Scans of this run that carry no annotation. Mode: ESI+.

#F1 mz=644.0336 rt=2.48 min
209.1241=42 | 318.9427=52
347.1199=39 | 407.0546=39
528.5437=46 | 597.8593=48
602.0132=73 | 641.0063=100
641.5086=56 | 642.2116=44

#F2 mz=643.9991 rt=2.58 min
212.9146=39 | 242.9211=29
313.8563=30 | 384.8032=33
500.2437=37 | 510.7402=36
526.2902=33 | 539.9993=42
602.0281=100 | 641.5315=34

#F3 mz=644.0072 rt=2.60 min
236.9054=5 | 247.1137=5
312.9490=7 | 383.1329=5
416.3455=5 | 536.0117=5
641.0114=40 | 641.4877=11
641.9139=7 | 644.0094=100

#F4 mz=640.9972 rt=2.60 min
89.0568=29 | 158.0656=39
277.9806=26 | 309.1333=33
387.9818=31 | 469.1478=29
512.7838=32 | 602.0299=100
635.0812=32 | 641.0015=99

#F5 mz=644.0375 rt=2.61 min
262.8969=29 | 386.1225=48
425.0077=29 | 564.0267=29
576.7377=29 | 582.0120=37
585.3344=31 | 602.0119=67
640.9994=100 | 642.0350=40

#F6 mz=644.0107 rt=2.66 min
166.0587=8 | 243.1518=8
470.8959=7 | 527.2639=8
532.9981=8 | 562.0073=9
601.9826=8 | 602.0244=17
641.0107=16 | 644.0120=100

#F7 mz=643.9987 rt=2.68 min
289.9532=23 | 345.0197=24
356.7880=23 | 390.8604=20
464.9604=20 | 490.7980=29
554.1587=27 | 602.0145=50
641.0035=100 | 641.7626=22

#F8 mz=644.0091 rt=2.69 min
144.9977=4 | 254.1218=4
286.9172=5 | 561.9120=4
602.0313=5 | 629.2629=4
638.9521=4 | 641.0104=12
642.2716=4 | 644.0083=100

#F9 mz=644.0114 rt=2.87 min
87.0576=12 | 309.9478=14
311.9578=10 | 395.4406=11
461.1138=9 | 498.7914=9
602.0337=23 | 631.3202=12
640.9926=17 | 644.0102=100

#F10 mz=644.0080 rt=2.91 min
123.9884=9 | 307.9937=10
390.7916=11 | 437.9791=9
447.0515=9 | 579.9863=8
582.0087=14 | 602.0302=15
641.0144=13 | 644.0093=100

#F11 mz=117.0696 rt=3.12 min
100.0747=24 | 115.0558=62
117.0679=100

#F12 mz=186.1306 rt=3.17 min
75.0284=15 | 135.9449=10
145.1072=19 | 146.1050=9
163.0810=11 | 163.1137=100
169.1146=11 | 181.1241=27
181.9830=10 | 186.1316=29

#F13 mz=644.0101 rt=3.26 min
181.0056=6 | 457.5309=8
460.0363=7 | 505.0624=9
513.9824=8 | 539.9906=8
622.9882=6 | 623.8586=7
641.0112=10 | 644.0101=100

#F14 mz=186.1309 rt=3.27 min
89.0359=12 | 117.9757=10
127.0929=19 | 135.0736=10
143.9989=11 | 145.1039=33
163.1158=100 | 168.9939=10
181.1245=41 | 186.1284=15

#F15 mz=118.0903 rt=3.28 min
104.9458=11 | 115.0537=8
118.0865=100

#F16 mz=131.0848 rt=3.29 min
86.0964=25 | 107.9488=4
114.9566=8 | 115.0518=12
122.0159=7 | 125.0022=5
131.0852=100

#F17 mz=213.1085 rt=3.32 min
102.9692=8 | 108.0937=8
149.9406=15 | 153.1255=11
154.1322=11 | 185.9309=8
188.9761=14 | 195.1214=11
209.9794=9 | 213.1094=100

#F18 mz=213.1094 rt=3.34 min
85.0632=7 | 112.0792=5
149.9457=8 | 151.0988=7
157.0684=6 | 166.0486=7
170.9587=6 | 177.1234=7
195.1268=18 | 213.1089=100

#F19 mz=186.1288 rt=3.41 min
83.0874=6 | 103.0588=9
127.0941=15 | 129.0873=7
141.0900=6 | 145.1041=28
163.1146=100 | 163.9372=7
181.1261=66 | 186.1304=24

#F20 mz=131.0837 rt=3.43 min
86.0957=19 | 91.0535=6
94.0003=9 | 97.0111=9
103.0557=7 | 115.0548=7
124.9739=8 | 129.0659=15
131.0834=100

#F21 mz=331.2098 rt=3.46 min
91.9538=13 | 121.0135=16
137.0133=12 | 153.0036=16
171.0150=18 | 227.1989=25
230.0856=12 | 253.0315=11
329.2063=15 | 331.2108=100

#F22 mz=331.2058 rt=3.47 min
115.9637=85 | 149.0589=72
153.0017=100 | 219.0781=83
232.9790=50 | 240.1364=50
260.1061=72 | 275.7972=59
275.9641=67 | 329.1950=52

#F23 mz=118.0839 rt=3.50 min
76.9305=5 | 85.9456=11
118.0852=100

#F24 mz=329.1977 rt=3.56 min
118.9903=30 | 153.0009=25
200.0365=26 | 205.1024=25
221.1003=47 | 297.1010=32
300.0194=35 | 307.2180=50
312.2206=27 | 329.1980=100

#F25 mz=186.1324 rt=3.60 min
121.0692=6 | 127.0936=14
138.0593=4 | 143.0868=5
145.1052=46 | 153.0256=5
163.1157=100 | 164.0587=4
181.1264=27 | 186.1324=15

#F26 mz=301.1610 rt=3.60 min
125.0975=6 | 136.9275=10
139.0769=6 | 192.9613=9
205.1624=7 | 283.1772=8
283.2603=7 | 284.2165=7
298.8018=6 | 301.1582=100

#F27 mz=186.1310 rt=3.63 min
75.0269=9 | 83.0850=7
99.0542=6 | 127.0915=19
145.1046=44 | 163.1136=100
163.9451=6 | 164.1182=11
181.1256=21 | 186.1319=21

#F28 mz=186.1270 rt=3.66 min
93.0356=8 | 114.9769=4
127.0924=9 | 145.1055=21
146.1030=4 | 162.1022=4
163.1139=100 | 181.1247=26
183.1420=5 | 186.1286=26

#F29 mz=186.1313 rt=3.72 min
79.0204=5 | 89.0425=6
127.0927=11 | 135.9472=4
145.1017=20 | 145.9267=5
163.1140=100 | 164.1145=14
181.1245=35 | 186.1295=27

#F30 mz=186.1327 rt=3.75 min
75.0270=8 | 99.0624=5
103.0587=4 | 127.0919=21
145.1025=13 | 151.0782=5
163.1145=100 | 164.1167=8
181.1250=37 | 186.1291=11

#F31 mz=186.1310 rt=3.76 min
75.0267=8 | 76.0286=8
127.0926=8 | 145.1038=15
163.1140=100 | 163.8886=4
164.1207=6 | 181.1264=70
182.1254=7 | 186.1304=31

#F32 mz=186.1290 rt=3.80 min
75.0258=4 | 79.0206=4
93.0366=2 | 127.0935=12
145.1041=22 | 163.1146=100
164.1165=9 | 181.1252=34
182.1280=3 | 186.1302=21

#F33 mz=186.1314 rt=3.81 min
75.0255=18 | 93.0383=5
95.0162=7 | 99.0627=4
127.0930=30 | 145.1040=18
163.1154=100 | 164.1103=4
181.1261=19 | 186.1304=14

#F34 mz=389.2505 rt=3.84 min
140.0727=90 | 149.0158=53
170.9935=51 | 172.9987=65
188.0194=100 | 219.1433=67
249.0566=69 | 255.0986=63
369.2279=82 | 387.2398=63

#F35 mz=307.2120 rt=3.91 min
121.0144=14 | 137.0074=47
153.0010=36 | 155.0206=18
171.0107=28 | 185.0991=11
223.1147=29 | 289.1994=12
305.2078=15 | 307.2126=100

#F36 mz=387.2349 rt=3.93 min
117.0843=23 | 143.0181=16
160.9558=17 | 200.1012=17
244.9782=16 | 283.0957=16
367.1903=17 | 369.2006=16
385.2352=37 | 387.2354=100

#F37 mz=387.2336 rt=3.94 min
97.0630=6 | 133.0978=5
149.0210=7 | 183.0951=5
209.0800=6 | 251.1302=5
358.8787=5 | 364.1414=6
385.2135=10 | 387.2351=100

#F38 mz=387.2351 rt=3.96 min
90.9079=15 | 96.9429=8
109.0643=8 | 124.9897=9
142.9538=8 | 251.1364=8
271.1462=9 | 283.0962=12
385.2380=19 | 387.2388=100

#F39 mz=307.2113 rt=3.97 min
121.0122=32 | 137.0074=22
153.0045=29 | 155.0174=23
171.0134=42 | 223.0888=11
223.1210=38 | 239.1082=13
240.1126=11 | 307.2139=100

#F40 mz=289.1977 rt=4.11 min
119.0010=22 | 121.0098=28
137.0077=66 | 153.0030=52
155.0169=25 | 171.0132=100
172.0122=22 | 223.1166=55
239.1103=41 | 240.1160=23

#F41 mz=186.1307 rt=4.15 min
75.0269=7 | 77.0042=5
99.0619=3 | 127.0936=21
145.1027=13 | 146.1019=4
163.1149=100 | 164.1141=8
181.1252=37 | 186.1287=19

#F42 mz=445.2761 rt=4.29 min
117.0896=82 | 143.0116=97
183.1131=85 | 190.9759=72
247.0045=67 | 318.1914=77
399.1975=85 | 401.1965=69
426.0245=100 | 442.7805=69

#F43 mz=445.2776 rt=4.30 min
127.0679=6 | 143.0166=7
168.0571=6 | 203.1323=6
220.0251=6 | 331.1663=6
369.1860=6 | 410.3443=8
413.6784=6 | 445.2763=100

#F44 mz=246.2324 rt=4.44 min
88.0733=19 | 115.0695=14
124.0864=100 | 150.9720=10
165.1152=54 | 166.0769=16
228.2399=30 | 228.9212=20
233.9039=25 | 241.8849=26

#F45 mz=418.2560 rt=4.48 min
127.1461=51 | 149.0237=36
185.1178=32 | 225.2872=39
286.9568=34 | 321.1473=80
332.8652=31 | 371.2440=100
375.2170=31 | 413.0228=38

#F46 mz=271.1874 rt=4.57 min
95.0876=5 | 97.0464=6
97.1016=5 | 111.0792=6
112.0846=5 | 142.0040=5
207.1174=7 | 234.8711=6
253.1099=5 | 271.1862=100

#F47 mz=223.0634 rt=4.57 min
118.0425=37 | 118.0722=46
137.9695=54 | 149.1363=93
155.9716=37 | 179.0888=44
205.2023=34 | 206.2017=40
207.0306=66 | 223.0606=100

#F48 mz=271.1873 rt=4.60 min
137.1010=7 | 169.0619=8
193.0937=6 | 195.1363=20
223.1368=6 | 253.1787=6
255.1622=12 | 271.1862=100

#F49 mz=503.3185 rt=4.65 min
127.1460=6 | 140.9970=6
163.0003=5 | 267.0475=5
300.1505=5 | 307.2425=5
483.3633=5 | 501.3020=6
501.3619=5 | 503.3240=100

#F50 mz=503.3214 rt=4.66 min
211.1191=5 | 215.0887=8
252.7807=6 | 351.0796=6
380.2396=5 | 452.3274=7
460.9156=5 | 485.2948=7
501.2747=5 | 503.3199=100

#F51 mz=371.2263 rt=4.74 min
81.0364=78 | 184.9760=72
247.2198=100 | 281.1755=98
322.0495=65 | 325.9276=67
341.3745=74 | 346.8796=80
349.0037=78 | 355.0464=76

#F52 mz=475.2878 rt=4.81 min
123.1137=8 | 151.1548=12
243.0864=9 | 282.1093=9
378.4186=10 | 399.0363=7
406.9208=9 | 413.2955=9
429.2845=11 | 475.2869=100

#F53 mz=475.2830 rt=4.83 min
115.0770=10 | 137.1360=9
294.8214=8 | 300.9695=7
344.2784=8 | 413.9557=9
414.7627=8 | 415.1776=9
460.0046=7 | 475.2873=100

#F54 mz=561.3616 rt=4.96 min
155.0938=9 | 226.9967=7
227.8411=7 | 362.3131=11
473.1785=8 | 501.2427=7
515.9384=7 | 529.9586=11
558.4151=15 | 561.3583=100

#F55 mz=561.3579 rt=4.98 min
161.0197=7 | 166.0987=6
233.1673=6 | 279.1336=7
309.1987=6 | 332.2549=9
415.1163=7 | 528.5773=6
554.2931=8 | 561.3600=100

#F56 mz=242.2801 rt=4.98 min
83.0846=5 | 95.0868=6
123.1177=6 | 179.1418=9
181.1206=6 | 184.2021=4
242.2840=100

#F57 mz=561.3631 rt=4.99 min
123.0372=8 | 145.0254=8
171.1340=8 | 189.1257=11
204.0826=7 | 397.1332=10
448.2876=9 | 486.4728=8
542.3984=14 | 561.3643=100

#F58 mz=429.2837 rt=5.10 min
119.0755=11 | 158.0185=8
173.0972=13 | 181.1649=9
237.1494=10 | 274.1650=7
311.1862=8 | 403.9598=12
415.0661=11 | 429.2794=100

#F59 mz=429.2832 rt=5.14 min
80.9505=9 | 135.1185=8
143.0148=6 | 199.0384=6
199.0785=14 | 246.0547=6
322.2020=7 | 388.2368=6
415.1869=6 | 429.2823=100

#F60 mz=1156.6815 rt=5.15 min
425.2353=44 | 443.2585=23
488.2717=23 | 538.3224=22
556.3409=23 | 601.3565=29
670.4177=23 | 858.4920=23
945.5349=26 | 1156.6815=100

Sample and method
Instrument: maXis
Study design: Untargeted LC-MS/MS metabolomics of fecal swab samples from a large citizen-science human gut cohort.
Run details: run type: blank
Study: AmericanGut3K dataset
Repository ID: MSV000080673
